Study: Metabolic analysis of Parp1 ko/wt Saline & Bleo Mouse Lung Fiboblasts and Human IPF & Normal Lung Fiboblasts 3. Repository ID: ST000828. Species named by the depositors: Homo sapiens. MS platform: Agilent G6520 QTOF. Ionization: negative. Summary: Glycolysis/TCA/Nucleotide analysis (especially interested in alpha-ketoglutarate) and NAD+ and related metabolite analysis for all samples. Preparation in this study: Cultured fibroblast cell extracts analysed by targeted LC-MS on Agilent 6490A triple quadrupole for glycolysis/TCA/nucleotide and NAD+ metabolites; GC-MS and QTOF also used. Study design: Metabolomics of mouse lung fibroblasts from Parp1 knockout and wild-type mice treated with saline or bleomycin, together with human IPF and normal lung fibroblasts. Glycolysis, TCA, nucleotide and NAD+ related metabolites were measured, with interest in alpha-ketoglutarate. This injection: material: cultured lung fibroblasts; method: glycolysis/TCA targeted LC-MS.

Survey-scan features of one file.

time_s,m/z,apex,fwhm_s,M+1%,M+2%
1202,235.179,7.7e2,16,-,-
1202,581.956,7.0e2,30,-,-
1203,433.291,5.1e2,10,-,-
1204,1007.997,6.6e2,53,-,-
1204,219.845,5.6e2,17,-,-
1204,186.971,5.4e2,14,-,-
1205,192.956,5.2e2,34,-,-
1206,257.818,7.3e2,54,-,-
1206,513.291,6.0e2,10,-,-
1206,176.894,5.4e2,34,-,-
1207,171.134,5.2e2,7,-,-
1208,121.030,1.1e3,40,-,-
1208,470.257,5.5e2,15,-,-
1208,1079.998,5.4e2,8,-,-
1208,270.941,4.9e2,15,-,-
1209,116.072,5.0e2,17,-,-
1210,433.296,4.8e2,6,-,-
1211,257.922,6.4e2,20,-,-
1211,212.932,6.1e2,10,-,-
1212,272.881,7.6e2,8,-,-
1212,260.918,7.0e2,11,-,-
1212,310.902,5.9e2,18,-,-
1213,489.276,8.9e2,11,-,-
1213,314.907,7.1e2,30,-,-
1213,263.051,6.6e2,57,-,-
1213,343.074,5.7e2,16,-,-
1213,331.917,5.5e2,33,-,-
1213,444.233,4.9e2,8,-,-
1214,248.043,9.6e2,16,-,-
1214,171.099,7.3e2,10,-,-
1214,372.972,6.4e2,8,-,-
1214,513.300,5.0e2,9,-,-
1216,171.137,9.5e2,58,-,-
1216,325.016,7.5e2,24,-,-
1216,160.841,5.8e2,38,-,-
1216,311.908,5.5e2,20,-,-
1216,856.973,5.4e2,23,-,-
1217,156.945,7.4e2,13,-,-
1217,195.810,6.1e2,29,-,-
1217,129.089,5.9e2,14,-,-
1219,257.926,7.8e2,19,-,-
1219,513.292,6.6e2,7,-,-
1219,195.904,6.4e2,11,-,-
1219,470.250,5.0e2,9,-,-
1220,364.887,8.3e2,40,-,-
1220,503.275,6.6e2,47,-,-
1220,212.929,5.2e2,21,-,-
1222,292.892,8.8e2,40,-,-
1222,272.883,6.3e2,17,-,-
1222,396.862,4.9e2,15,-,-
1224,301.012,9.3e2,23,-,-
1224,195.032,8.0e2,32,-,-
1224,488.282,6.1e2,41,-,-
1224,259.921,5.5e2,19,-,-
1225,208.069,8.1e2,23,-,-
1225,325.016,6.5e2,6,-,-
1226,433.295,6.2e2,21,-,-
1227,909.054,5.6e2,54,-,-
1228,255.820,9.3e2,31,-,-
1228,332.913,8.5e2,31,-,-
1228,248.044,8.0e2,7,-,-
1228,982.306,7.7e2,8,-,-
1228,310.904,6.2e2,12,-,-
1229,305.019,7.1e2,10,-,-
1229,177.038,5.2e2,8,-,-
1232,257.820,8.8e2,12,-,-
1232,208.073,8.6e2,17,-,-
1232,292.888,8.4e2,12,-,-
1232,133.001,5.2e2,9,-,-
1233,470.254,6.5e2,19,-,-
1233,343.069,5.5e2,7,-,-
1233,221.840,4.9e2,7,-,-
1234,234.923,1.1e3,9,-,-
1234,336.896,1.1e3,38,-,-
1235,263.053,7.5e2,6,-,-
1235,513.290,5.0e2,10,-,-
1236,234.919,1.0e3,26,-,-
1236,305.025,7.4e2,10,-,-
1236,882.019,7.0e2,64,-,-
1236,1177.234,6.3e2,4,-,-
1236,989.023,6.2e2,8,-,-
1237,241.216,8.7e2,29,-,-
1238,325.018,6.1e2,12,-,-
1238,281.249,5.1e2,38,-,-
1239,257.923,7.8e2,20,-,-
1239,301.013,6.0e2,16,-,-
1239,129.091,5.8e2,47,-,-
1239,211.931,5.5e2,68,-,-
1240,489.280,7.2e2,32,-,-
1240,310.901,7.1e2,17,-,-
1240,257.818,5.9e2,10,-,-
1242,395.548,5.7e2,11,-,-
1242,259.922,5.0e2,12,-,-
1243,489.275,7.6e2,24,-,-
1243,728.144,5.9e2,14,-,-
1243,192.024,5.7e2,6,-,-
1244,281.247,6.2e2,21,-,-
1245,811.118,7.7e2,11,-,-
1245,414.546,7.2e2,7,-,-
1245,382.547,6.7e2,13,-,-
